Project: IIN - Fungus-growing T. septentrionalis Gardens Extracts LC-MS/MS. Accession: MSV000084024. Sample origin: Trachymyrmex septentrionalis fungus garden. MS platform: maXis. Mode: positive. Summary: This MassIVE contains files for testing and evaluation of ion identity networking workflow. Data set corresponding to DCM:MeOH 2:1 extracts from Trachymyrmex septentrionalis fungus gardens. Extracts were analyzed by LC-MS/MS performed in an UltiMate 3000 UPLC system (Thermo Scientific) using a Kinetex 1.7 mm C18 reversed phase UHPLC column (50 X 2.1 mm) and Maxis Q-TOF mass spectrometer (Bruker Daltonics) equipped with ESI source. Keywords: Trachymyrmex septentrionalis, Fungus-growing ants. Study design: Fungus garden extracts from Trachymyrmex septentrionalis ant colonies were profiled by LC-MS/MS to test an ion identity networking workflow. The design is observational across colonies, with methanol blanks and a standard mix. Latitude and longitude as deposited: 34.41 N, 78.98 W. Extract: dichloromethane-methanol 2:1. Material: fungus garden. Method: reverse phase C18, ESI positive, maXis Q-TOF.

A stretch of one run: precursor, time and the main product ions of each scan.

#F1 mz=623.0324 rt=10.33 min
(623.0312, 100%); (540.0071, 65%); (477.9946, 54%); (558.0216, 24%); (393.9695, 17%); (476.0007, 14%); (351.9659, 14%); (415.9730, 14%); (289.9434, 13%); (290.9331, 11%); (395.9642, 10%); (455.9891, 10%); (353.9569, 10%); (331.9506, 9%)

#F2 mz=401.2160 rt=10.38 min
(352.6774, 100%); (353.6817, 70%); (353.1781, 39%); (324.6586, 23%); (117.9589, 20%); (319.9798, 19%); (326.1360, 18%); (298.9908, 16%); (133.9743, 13%); (354.6785, 12%); (303.0515, 12%); (115.9632, 12%); (215.0470, 12%); (264.1023, 12%)

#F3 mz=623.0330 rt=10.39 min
(540.0076, 100%); (623.0309, 88%); (477.9884, 58%); (558.0142, 39%); (331.9539, 23%); (455.9833, 21%); (415.9663, 19%); (329.9626, 16%); (287.9439, 14%); (167.9999, 12%); (393.9737, 12%); (117.9609, 12%); (352.9379, 11%); (457.9914, 11%)

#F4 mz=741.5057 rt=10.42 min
(741.5132, 100%); (333.1990, 15%); (600.4781, 15%); (248.0495, 11%); (155.0640, 10%); (600.5162, 10%); (685.4366, 9%); (677.4965, 9%); (739.5626, 9%); (257.2582, 9%); (411.3571, 9%); (341.3003, 9%); (135.1240, 8%); (683.5538, 8%)

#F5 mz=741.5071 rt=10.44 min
(741.4984, 100%); (335.2235, 52%); (685.4348, 31%); (599.5005, 23%); (163.1452, 13%); (615.4027, 13%); (263.2350, 13%); (335.1427, 13%); (281.1696, 13%); (181.0843, 12%); (604.5335, 12%); (491.3279, 12%); (683.4954, 12%); (263.0944, 12%)

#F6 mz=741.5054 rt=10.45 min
(741.5043, 100%); (263.2451, 9%); (600.5007, 7%); (738.5034, 6%); (654.5162, 6%); (495.3332, 6%); (657.9937, 6%); (195.0031, 5%); (401.1077, 5%); (599.4888, 5%); (739.7457, 5%); (447.3535, 5%); (497.3344, 5%); (296.2683, 4%)

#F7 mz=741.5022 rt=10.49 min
(741.5087, 100%); (600.5044, 6%); (203.1810, 6%); (737.4772, 6%); (307.2712, 5%); (643.5007, 5%); (236.9325, 4%); (318.2593, 4%); (259.2273, 4%); (577.5502, 4%); (95.0838, 4%); (123.1129, 4%); (217.1754, 4%); (511.1631, 4%)

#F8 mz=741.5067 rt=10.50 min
(741.5066, 100%); (600.5029, 9%); (195.0017, 8%); (255.1150, 6%); (293.2848, 6%); (335.2233, 5%); (278.2114, 5%); (576.5256, 5%); (207.0956, 5%); (739.6663, 5%); (123.0783, 4%); (232.2107, 4%); (230.9335, 4%); (333.1922, 4%)

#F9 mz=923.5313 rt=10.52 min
(569.2151, 100%); (645.2275, 36%); (923.5299, 29%); (570.2200, 18%); (571.2250, 8%); (613.2017, 8%); (683.2990, 7%); (645.2792, 7%); (920.5870, 7%); (648.2368, 7%); (921.5623, 7%); (646.2667, 7%); (920.6332, 7%); (642.3115, 7%)

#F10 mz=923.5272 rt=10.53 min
(569.2098, 100%); (923.5380, 51%); (570.2188, 33%); (645.2309, 22%); (920.6196, 18%); (601.2408, 14%); (641.2686, 14%); (293.1750, 12%); (644.2302, 12%); (908.5536, 12%); (571.2269, 12%); (571.1970, 12%); (480.4202, 11%); (603.2695, 11%)

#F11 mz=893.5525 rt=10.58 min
(539.2452, 100%); (893.5601, 53%); (615.2542, 46%); (540.2515, 29%); (541.2526, 16%); (616.2574, 13%); (611.2521, 9%); (617.2302, 9%); (555.2386, 8%); (551.2232, 8%); (890.5603, 7%); (614.2557, 6%); (339.2193, 6%); (613.2573, 6%)

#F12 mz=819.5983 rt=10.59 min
(819.5907, 100%); (817.5634, 30%); (817.6137, 23%); (115.9640, 13%); (480.3670, 12%); (320.0694, 11%); (418.2867, 11%); (763.6106, 11%); (630.5185, 10%); (816.5599, 10%); (161.0087, 10%); (708.4877, 9%); (541.3871, 9%); (707.4847, 8%)

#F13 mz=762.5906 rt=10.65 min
(762.5806, 100%); (606.4772, 43%); (650.4564, 42%); (604.4554, 23%); (621.4736, 19%); (263.2433, 18%); (651.4515, 17%); (364.2258, 16%); (445.2039, 16%); (426.1883, 15%); (294.2431, 15%); (101.0734, 14%); (694.5963, 14%); (494.3684, 14%)

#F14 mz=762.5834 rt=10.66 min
(762.5814, 100%); (494.3497, 25%); (109.0980, 25%); (650.4717, 24%); (606.4701, 24%); (599.5104, 20%); (260.1304, 18%); (419.2340, 16%); (355.2537, 16%); (604.5280, 16%); (622.4877, 16%); (662.5211, 15%); (706.8184, 15%); (509.3519, 14%)

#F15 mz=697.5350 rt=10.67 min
(697.5425, 100%); (419.3076, 31%); (575.5018, 22%); (637.5352, 15%); (576.4954, 15%); (615.5040, 13%); (637.1666, 12%); (637.4879, 12%); (678.5185, 11%); (149.1313, 11%); (204.1406, 11%); (338.2753, 10%); (260.2661, 10%); (381.0309, 10%)

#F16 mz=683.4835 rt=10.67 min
(615.4993, 100%); (616.4941, 33%); (617.5151, 29%); (616.5411, 21%); (313.2647, 16%); (681.2654, 8%); (681.6193, 7%); (188.0025, 6%); (338.2674, 6%); (683.4839, 6%); (301.1737, 5%); (525.2218, 5%); (275.1552, 5%); (343.2279, 5%)

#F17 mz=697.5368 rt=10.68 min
(697.5288, 100%); (575.4893, 25%); (576.5122, 19%); (157.0111, 19%); (678.6097, 18%); (419.3189, 18%); (679.6005, 17%); (199.0013, 16%); (160.0815, 15%); (219.0714, 14%); (124.0345, 13%); (447.0137, 13%); (279.2801, 12%); (637.5046, 12%)

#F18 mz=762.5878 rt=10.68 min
(762.5971, 100%); (606.4693, 33%); (760.6000, 30%); (650.4539, 29%); (262.1437, 23%); (109.0928, 17%); (616.4954, 15%); (120.9696, 14%); (758.8983, 14%); (759.5224, 14%); (760.7209, 14%); (467.3280, 14%); (380.2271, 14%); (494.3500, 13%)

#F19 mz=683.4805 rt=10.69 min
(615.5009, 100%); (616.5022, 47%); (173.1340, 12%); (377.1752, 10%); (259.1641, 10%); (287.0861, 9%); (313.2809, 8%); (495.2523, 8%); (442.2541, 8%); (335.2295, 8%); (467.0481, 8%); (339.1742, 7%); (337.1658, 7%); (475.4427, 7%)

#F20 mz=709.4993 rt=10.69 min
(641.5107, 100%); (642.5069, 31%); (643.5089, 21%); (552.3303, 18%); (663.4457, 17%); (414.1949, 16%); (495.2604, 15%); (608.3939, 14%); (339.2970, 13%); (551.3265, 12%); (495.2993, 11%); (706.5417, 11%); (530.3049, 11%); (181.1976, 11%)

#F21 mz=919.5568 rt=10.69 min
(919.5668, 100%); (591.2609, 94%); (639.2861, 77%); (592.2692, 57%); (677.2967, 45%); (917.5812, 42%); (917.6079, 40%); (640.2925, 34%); (678.2920, 33%); (537.2552, 27%); (475.2111, 27%); (518.2365, 23%); (506.2845, 23%); (532.2466, 23%)

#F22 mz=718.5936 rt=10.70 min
(718.5881, 100%); (716.5386, 23%); (124.9354, 13%); (263.2330, 13%); (715.7469, 12%); (621.4777, 12%); (216.0708, 11%); (406.2188, 11%); (417.3374, 10%); (332.1829, 10%); (450.3148, 10%); (461.2051, 9%); (179.0044, 9%); (505.2486, 9%)

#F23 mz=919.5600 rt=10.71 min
(591.2578, 100%); (677.3058, 43%); (919.5659, 41%); (592.2739, 31%); (659.2914, 27%); (917.5761, 26%); (679.3070, 25%); (559.2299, 21%); (552.2628, 17%); (579.2630, 17%); (622.2647, 16%); (640.2840, 15%); (841.5449, 14%); (448.2542, 14%)

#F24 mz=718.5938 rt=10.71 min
(718.5990, 100%); (716.5703, 12%); (531.9538, 11%); (320.1914, 10%); (338.2701, 9%); (676.5320, 9%); (179.1375, 9%); (156.9907, 8%); (292.1896, 8%); (609.4725, 7%); (363.2037, 7%); (461.1879, 7%); (450.8052, 6%); (467.3084, 6%)

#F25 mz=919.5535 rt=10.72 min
(591.2580, 100%); (592.2595, 42%); (919.5549, 36%); (677.2914, 34%); (639.2849, 19%); (659.2925, 15%); (593.2594, 13%); (476.2562, 12%); (678.2972, 12%); (917.5812, 12%); (504.2505, 12%); (503.2463, 10%); (580.2733, 10%); (493.2531, 8%)

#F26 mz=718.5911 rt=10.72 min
(718.5909, 100%); (461.1941, 24%); (104.9884, 17%); (311.2487, 14%); (529.7610, 14%); (365.1183, 13%); (101.0649, 13%); (218.0900, 11%); (95.0795, 10%); (650.5189, 10%); (528.3104, 9%); (243.2109, 9%); (632.9298, 9%); (513.4222, 9%)

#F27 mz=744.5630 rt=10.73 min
(676.5765, 100%); (741.5052, 42%); (742.5090, 42%); (677.5782, 40%); (463.3529, 23%); (678.5944, 22%); (192.0001, 21%); (169.0966, 20%); (615.5072, 18%); (698.5573, 18%); (205.1956, 17%); (602.5135, 15%); (115.0698, 15%); (349.1840, 14%)

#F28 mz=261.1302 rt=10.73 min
(261.1281, 100%); (136.0763, 16%); (203.8865, 14%); (210.8731, 12%); (235.0862, 11%); (128.9402, 10%); (194.8638, 9%); (113.9334, 8%); (147.0988, 7%); (108.0858, 7%); (189.1286, 6%); (217.1382, 5%)

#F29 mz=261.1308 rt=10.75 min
(261.1290, 100%); (123.0918, 18%); (186.0516, 14%); (215.8843, 12%); (184.0902, 11%); (133.9745, 10%); (210.8821, 10%); (228.9716, 5%)

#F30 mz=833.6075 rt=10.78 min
(833.6121, 100%); (355.0699, 55%); (285.1014, 23%); (267.0815, 22%); (831.5988, 21%); (295.0995, 19%); (115.1089, 15%); (829.5883, 14%); (281.0463, 14%); (429.0996, 14%); (367.1017, 13%); (299.0579, 12%); (698.5466, 11%); (720.4837, 11%)

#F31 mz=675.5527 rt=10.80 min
(675.5504, 100%); (354.2472, 11%); (511.1542, 11%); (191.1033, 10%); (201.1690, 10%); (406.3268, 10%); (181.1496, 8%); (656.5182, 8%); (422.0056, 8%); (673.5693, 8%); (553.5176, 8%); (295.2144, 7%); (331.2590, 7%); (311.0596, 7%)

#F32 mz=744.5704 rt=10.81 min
(676.5858, 100%); (677.5847, 39%); (741.5823, 9%); (678.5657, 8%); (742.5063, 7%); (317.2148, 6%); (195.0051, 6%); (349.1833, 6%); (307.2738, 6%); (332.2021, 6%); (742.5611, 6%); (361.2501, 5%); (211.0924, 4%); (616.6301, 4%)

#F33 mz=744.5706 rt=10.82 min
(676.5842, 100%); (677.5909, 30%); (195.0039, 11%); (678.5831, 10%); (679.5963, 4%); (699.5278, 3%)

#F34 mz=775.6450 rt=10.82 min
(775.6358, 100%); (184.0725, 27%); (773.5840, 23%); (772.0686, 17%); (691.5170, 17%); (235.0839, 15%); (355.0583, 15%); (195.0061, 14%); (760.4957, 14%); (405.2317, 13%); (321.2411, 13%); (740.5281, 13%); (317.2048, 12%); (580.5344, 12%)

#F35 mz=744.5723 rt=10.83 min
(676.5816, 100%); (677.5841, 38%); (678.5861, 11%); (676.5093, 4%); (742.9987, 4%); (317.1927, 3%); (675.5949, 3%); (117.9614, 3%); (364.2507, 3%)

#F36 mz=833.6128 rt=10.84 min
(833.6077, 100%); (285.0947, 33%); (831.6533, 27%); (617.5143, 19%); (267.1234, 17%); (285.0060, 17%); (357.0874, 17%); (797.4684, 16%); (831.5898, 16%); (766.6251, 16%); (349.1935, 16%); (662.4581, 16%); (767.4561, 16%); (239.0968, 14%)

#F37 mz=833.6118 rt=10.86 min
(833.6216, 100%); (831.5985, 58%); (267.0927, 26%); (241.1106, 23%); (765.6044, 22%); (356.0694, 15%); (688.5420, 14%); (557.3651, 14%); (630.3890, 14%); (787.6703, 14%); (357.0597, 13%); (548.3778, 13%); (677.6148, 13%); (249.0533, 13%)

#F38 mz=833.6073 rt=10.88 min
(833.6036, 100%); (831.6027, 80%); (221.0808, 38%); (265.0642, 30%); (721.5015, 22%); (267.0851, 22%); (285.0943, 21%); (157.0989, 19%); (247.0555, 16%); (352.1501, 14%); (153.0602, 14%); (660.4598, 14%); (664.5760, 14%); (765.5992, 14%)

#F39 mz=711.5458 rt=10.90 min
(711.5555, 100%); (495.2533, 17%); (433.3298, 17%); (611.5034, 16%); (436.3309, 15%); (475.3753, 14%); (607.5331, 14%); (608.4082, 14%); (192.1177, 13%); (161.1262, 13%); (651.5505, 13%); (651.5093, 12%); (523.0264, 11%); (432.3511, 11%)

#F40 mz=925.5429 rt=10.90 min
(683.2847, 100%); (925.5484, 61%); (539.2432, 36%); (657.2678, 31%); (684.2908, 31%); (907.5418, 28%); (597.2441, 27%); (542.2242, 24%); (682.2776, 20%); (908.5356, 14%); (841.5988, 13%); (628.2667, 13%); (882.6270, 12%); (881.6176, 11%)

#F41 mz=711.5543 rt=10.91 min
(711.5532, 100%); (433.3238, 18%); (709.6378, 12%); (651.5444, 11%); (612.5026, 11%); (434.3452, 9%); (646.5774, 9%); (115.9586, 8%); (433.3598, 8%); (269.1834, 8%); (453.3296, 8%); (577.4786, 7%); (287.1551, 7%); (349.2088, 6%)

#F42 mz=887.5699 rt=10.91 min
(887.5667, 100%); (593.2621, 22%); (885.6212, 12%); (592.2668, 11%); (533.2844, 11%); (473.3572, 10%); (575.2697, 9%); (545.2167, 8%); (589.2405, 8%); (591.4045, 8%); (543.0379, 8%); (469.2887, 7%); (885.5463, 7%); (222.9761, 6%)

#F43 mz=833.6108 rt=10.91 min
(833.6047, 100%); (831.6269, 38%); (267.0961, 36%); (279.1336, 18%); (266.0950, 18%); (661.4815, 18%); (265.0691, 16%); (821.5649, 15%); (285.0914, 14%); (659.4845, 14%); (777.5927, 14%); (663.5359, 13%); (821.3320, 11%); (221.0800, 11%)

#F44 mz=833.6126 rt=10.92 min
(833.6124, 100%); (267.0891, 61%); (831.6142, 39%); (413.2047, 19%); (434.3440, 18%); (730.0106, 16%); (607.3494, 16%); (511.2963, 16%); (761.8813, 15%); (391.3412, 15%); (377.2252, 14%); (198.9733, 14%); (537.4017, 14%); (591.2357, 14%)

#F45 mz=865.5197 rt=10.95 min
(587.2277, 100%); (588.2267, 26%); (865.5261, 15%); (589.2668, 10%); (158.9679, 9%); (863.6228, 8%); (396.1626, 8%); (823.9904, 7%); (588.3066, 7%); (801.4066, 7%); (831.6140, 7%); (499.2564, 6%); (754.9501, 6%); (863.7001, 6%)

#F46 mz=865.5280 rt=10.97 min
(587.2227, 100%); (588.2226, 53%); (865.5223, 17%); (133.9742, 14%); (270.9939, 12%); (308.1546, 12%); (589.2293, 12%); (472.3745, 11%); (178.0482, 10%); (175.0268, 10%); (201.1232, 9%); (265.1384, 9%); (374.1579, 9%); (515.2393, 9%)

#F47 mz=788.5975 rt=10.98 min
(720.6080, 100%); (786.5968, 23%); (721.6194, 22%); (379.2164, 20%); (120.9779, 14%); (786.9578, 13%); (185.0789, 13%); (212.0968, 13%); (722.5997, 13%); (355.1951, 12%); (471.2400, 12%); (487.8271, 12%); (291.1046, 12%); (439.2022, 12%)

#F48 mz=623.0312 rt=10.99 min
(623.0358, 100%); (540.0073, 82%); (477.9878, 26%); (415.9711, 21%); (541.0142, 21%); (558.0089, 20%); (289.9405, 17%); (393.9769, 17%); (331.9591, 16%); (478.9887, 15%); (394.9781, 14%); (115.9680, 13%); (267.9519, 13%); (268.9361, 13%)

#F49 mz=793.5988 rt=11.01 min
(793.5888, 100%); (513.3535, 33%); (791.5828, 27%); (791.6403, 26%); (768.8741, 22%); (514.3604, 21%); (297.0793, 20%); (155.1081, 18%); (789.5810, 18%); (222.0108, 14%); (299.9875, 14%); (565.3368, 14%); (791.3363, 14%); (140.0453, 14%)

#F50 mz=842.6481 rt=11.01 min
(842.6449, 100%); (565.2419, 56%); (503.2426, 28%); (504.2477, 20%); (730.4133, 13%); (618.4169, 7%); (626.4150, 7%); (840.6152, 7%); (730.5155, 7%); (566.2423, 6%); (840.8941, 6%); (683.4766, 6%); (731.4971, 6%); (365.3055, 5%)

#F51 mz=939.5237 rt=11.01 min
(535.2288, 100%); (813.5291, 97%); (939.5233, 69%); (835.5076, 58%); (585.1998, 48%); (536.2324, 47%); (661.2307, 39%); (617.2419, 38%); (814.5227, 36%); (557.2072, 35%); (573.2086, 29%); (618.2416, 28%); (662.2229, 27%); (529.2257, 26%)

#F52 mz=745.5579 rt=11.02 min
(745.5568, 100%); (633.4310, 40%); (634.4341, 19%); (521.3013, 15%); (522.3182, 5%); (195.0021, 5%); (109.0996, 4%); (742.6015, 4%); (288.1739, 4%); (711.4927, 4%); (743.5644, 4%); (676.5863, 4%); (676.5574, 4%); (477.3250, 4%)

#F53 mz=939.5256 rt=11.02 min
(535.2299, 100%); (939.5241, 82%); (813.5404, 69%); (814.5257, 33%); (585.2166, 23%); (836.5174, 22%); (513.2181, 20%); (815.5302, 19%); (661.2150, 18%); (816.5341, 18%); (491.2373, 16%); (835.5136, 14%); (536.2703, 14%); (617.2250, 14%)

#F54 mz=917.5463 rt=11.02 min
(639.2470, 100%); (640.2414, 68%); (552.2355, 50%); (917.5591, 36%); (899.5267, 35%); (621.2400, 35%); (517.2153, 27%); (579.2208, 26%); (595.2614, 26%); (553.2239, 23%); (535.2194, 20%); (593.2339, 20%); (607.2470, 18%); (612.2454, 18%)

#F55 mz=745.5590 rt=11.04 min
(745.5592, 100%); (521.3108, 21%); (633.4308, 20%); (634.4468, 20%); (522.3066, 14%); (409.1852, 11%); (195.0008, 11%); (354.9753, 11%); (676.5828, 10%); (430.3572, 10%); (675.5322, 8%); (469.1945, 8%); (297.0589, 8%); (124.9401, 8%)

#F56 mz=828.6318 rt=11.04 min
(828.6313, 100%); (391.2844, 24%); (392.2841, 24%); (207.1388, 16%); (166.0964, 11%); (385.8636, 9%); (761.6104, 9%); (320.8747, 9%); (541.0312, 8%); (575.4205, 8%); (349.2257, 7%); (693.4794, 7%); (622.9171, 7%); (717.5101, 7%)

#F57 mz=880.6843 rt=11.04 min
(880.6895, 100%); (878.7202, 13%); (878.6786, 11%); (179.0659, 10%); (626.4375, 9%); (691.4642, 9%); (211.1500, 9%); (759.5935, 9%); (844.0801, 9%); (468.3148, 8%); (878.1296, 8%); (449.3142, 8%); (745.5480, 8%); (779.6502, 8%)

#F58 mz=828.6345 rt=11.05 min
(828.6322, 100%); (391.2798, 65%); (392.2784, 40%); (761.5910, 32%); (207.1364, 17%); (690.5770, 16%); (194.1370, 15%); (361.2037, 14%); (439.2381, 13%); (761.4231, 11%); (194.0869, 10%); (132.9864, 10%); (481.3292, 10%); (254.1534, 10%)

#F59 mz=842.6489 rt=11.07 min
(842.6515, 100%); (840.6191, 14%); (730.5267, 12%); (565.2505, 10%); (840.7079, 9%); (279.0831, 7%); (522.2655, 7%); (616.3681, 7%); (839.5836, 6%); (732.5371, 5%); (790.5551, 5%); (604.4407, 5%); (839.4993, 5%); (774.5927, 5%)

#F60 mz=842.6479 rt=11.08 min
(842.6475, 100%); (840.6371, 24%); (730.5252, 8%); (411.2176, 6%); (503.2446, 5%); (728.5509, 5%); (175.1321, 4%); (521.2526, 4%); (565.2329, 4%); (731.5359, 4%); (267.0394, 4%); (582.3857, 4%); (617.4319, 4%); (776.6261, 4%)
